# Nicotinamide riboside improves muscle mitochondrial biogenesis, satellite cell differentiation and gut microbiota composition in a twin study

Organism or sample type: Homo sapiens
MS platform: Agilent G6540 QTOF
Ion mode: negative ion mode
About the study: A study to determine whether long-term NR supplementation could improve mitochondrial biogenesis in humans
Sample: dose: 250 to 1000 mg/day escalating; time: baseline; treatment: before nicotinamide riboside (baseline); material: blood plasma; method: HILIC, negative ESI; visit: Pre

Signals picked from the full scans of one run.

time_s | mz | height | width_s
73 | 540.331 | 1.4e4 | 4
73 | 608.318 | 2.2e3 | 4
74 | 612.331 | 2.8e3 | 4
76 | 588.331 | 5.4e3 | 4
76 | 590.345 | 2.8e3 | 4
76 | 636.348 | 2.4e3 | 3
76 | 523.001 | 1.5e3 | 10
76 | 473.000 | 1.4e3 | 21
76 | 568.362 | 1.9e4 | 4
77 | 1089.707 | 3.3e3 | 3
77 | 567.003 | 1.5e3 | 26
77 | 566.346 | 2.8e4 | 4
78 | 1087.692 | 3.2e3 | 3
78 | 376.990 | 1.5e3 | 27
79 | 554.343 | 1.3e3 | 4
79 | 1085.674 | 2.5e3 | 3
79 | 632.317 | 1.6e3 | 3
80 | 564.331 | 3.1e4 | 4
80 | 1083.661 | 3.0e3 | 2
80 | 504.310 | 1.4e3 | 3
80 | 1059.661 | 5.1e3 | 3
80 | 341.000 | 1.3e3 | 43
80 | 661.002 | 1.3e3 | 11
81 | 480.310 | 2.2e3 | 4
81 | 400.993 | 1.4e3 | 24
81 | 1554.999 | 1.4e3 | 3
81 | 584.999 | 1.3e3 | 26
82 | 540.331 | 5.2e4 | 4
82 | 1035.660 | 7.0e3 | 4
82 | 1530.993 | 1.9e3 | 3
82 | 505.004 | 1.4e3 | 10
83 | 608.319 | 2.8e3 | 7
83 | 344.988 | 1.4e3 | 18
84 | 538.316 | 3.6e3 | 4
84 | 244.987 | 1.5e3 | 2
84 | 314.991 | 1.3e3 | 28
84 | 416.995 | 1.3e3 | 28
84 | 530.303 | 1.5e3 | 6
85 | 268.987 | 1.6e3 | 100
86 | 584.357 | 3.0e3 | 4
87 | 368.994 | 1.5e3 | 4
87 | 322.997 | 1.3e3 | 12
87 | 386.991 | 1.3e3 | 8
87 | 436.998 | 1.3e3 | 21
88 | 512.299 | 2.9e3 | 3
88 | 406.995 | 1.4e3 | 28
88 | 556.324 | 1.4e3 | 3
88 | 244.990 | 1.3e3 | 3
88 | 455.002 | 1.3e3 | 10
90 | 318.986 | 1.3e3 | 6
90 | 576.250 | 1.7e3 | 4
90 | 490.996 | 1.4e3 | 57
91 | 574.251 | 1.5e3 | 4
93 | 374.988 | 1.5e3 | 6
93 | 322.991 | 1.4e3 | 8
94 | 244.987 | 1.5e3 | 12
95 | 357.056 | 7.5e3 | 3
95 | 243.063 | 4.6e3 | 3
95 | 333.094 | 4.3e3 | 3
95 | 289.068 | 3.1e3 | 3
95 | 144.992 | 1.6e3 | 14
95 | 279.038 | 2.2e3 | 4
95 | 89.024 | 1.9e3 | 4
96 | 500.994 | 1.3e3 | 17
102 | 440.997 | 1.4e3 | 42
107 | 508.994 | 1.3e3 | 13
109 | 356.995 | 1.3e3 | 29
109 | 524.278 | 3.7e3 | 4
110 | 500.278 | 3.0e3 | 4
111 | 197.067 | 1.3e3 | 4
112 | 185.032 | 1.7e3 | 17
112 | 228.038 | 1.8e3 | 18
112 | 390.997 | 1.3e3 | 44
113 | 480.311 | 1.6e3 | 2
115 | 478.295 | 3.6e3 | 4
117 | 564.994 | 1.3e3 | 8
118 | 476.278 | 7.4e3 | 4
118 | 376.990 | 1.3e3 | 15
119 | 263.104 | 1.6e3 | 4
121 | 452.280 | 2.4e3 | 4
121 | 181.037 | 2.0e3 | 4
122 | 244.987 | 1.8e3 | 38
123 | 294.985 | 1.3e3 | 9
128 | 182.032 | 1.7e3 | 5
131 | 300.992 | 1.4e3 | 13
134 | 326.991 | 1.6e3 | 56
137 | 318.989 | 1.3e3 | 13
139 | 300.993 | 1.3e3 | 33
145 | 314.988 | 1.3e3 | 6
150 | 314.993 | 1.4e3 | 13
151 | 209.067 | 9.7e3 | 4
151 | 199.038 | 3.4e3 | 4
151 | 885.547 | 1.6e3 | 4
151 | 390.998 | 1.4e3 | 51
151 | 426.989 | 1.3e3 | 4
151 | 350.991 | 1.3e3 | 12
151 | 356.996 | 1.3e3 | 36
152 | 376.991 | 1.3e3 | 29
157 | 228.038 | 1.7e3 | 17
161 | 294.986 | 1.7e3 | 40
